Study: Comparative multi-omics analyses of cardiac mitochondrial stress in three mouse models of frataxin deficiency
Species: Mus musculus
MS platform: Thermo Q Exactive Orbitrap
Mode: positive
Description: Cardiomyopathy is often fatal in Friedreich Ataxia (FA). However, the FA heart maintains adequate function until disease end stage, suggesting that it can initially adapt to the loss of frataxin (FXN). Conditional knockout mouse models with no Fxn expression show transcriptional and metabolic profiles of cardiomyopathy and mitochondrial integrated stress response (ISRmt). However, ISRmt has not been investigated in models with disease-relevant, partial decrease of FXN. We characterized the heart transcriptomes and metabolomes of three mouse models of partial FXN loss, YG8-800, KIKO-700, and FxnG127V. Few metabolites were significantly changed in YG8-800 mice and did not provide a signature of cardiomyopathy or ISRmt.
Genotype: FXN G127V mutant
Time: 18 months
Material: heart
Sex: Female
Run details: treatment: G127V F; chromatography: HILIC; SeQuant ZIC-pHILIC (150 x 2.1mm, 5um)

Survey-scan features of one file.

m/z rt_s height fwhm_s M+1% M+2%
162.128 140 6.0e4 10 - -
386.326 140 5.6e4 17 - -
494.324 140 4.8e4 18 - -
455.248 140 4.6e4 9 - -
214.143 140 4.3e4 30 - -
416.286 141 3.3e5 13 19 -
393.210 141 3.3e5 13 16 -
444.370 141 9.2e4 24 - -
223.154 141 7.6e4 18 - -
411.222 141 7.6e4 12 - -
108.068 141 4.3e4 32 - -
195.088 141 3.8e4 171 - -
176.107 142 4.3e5 10 11 -
230.248 142 2.2e5 17 - -
267.180 142 7.8e4 15 - -
135.102 142 7.7e4 13 - -
148.112 142 5.1e4 12 - -
182.154 142 4.8e4 13 - -
456.281 144 1.6e5 10 - -
100.112 144 1.5e5 31 - -
409.184 144 1.4e5 13 - -
156.138 144 9.2e4 23 - -
433.205 144 7.2e4 13 - -
208.133 144 5.9e4 26 - -
352.233 144 5.5e4 10 - -
395.299 144 4.8e4 12 - -
506.317 144 4.4e4 12 - -
289.162 144 3.7e4 6 - -
142.050 144 3.5e4 141 - -
253.144 144 3.3e4 5 - -
178.123 145 2.4e5 14 17 -
365.157 145 2.0e5 8 - -
253.165 145 7.7e4 9 - -
384.310 145 3.5e4 21 - -
322.057 146 4.4e5 10 16 7
384.223 146 2.2e5 13 16 -
367.197 146 1.1e5 10 - -
262.111 146 7.6e4 9 - -
344.039 146 6.2e4 9 - -
291.145 146 4.5e4 13 - -
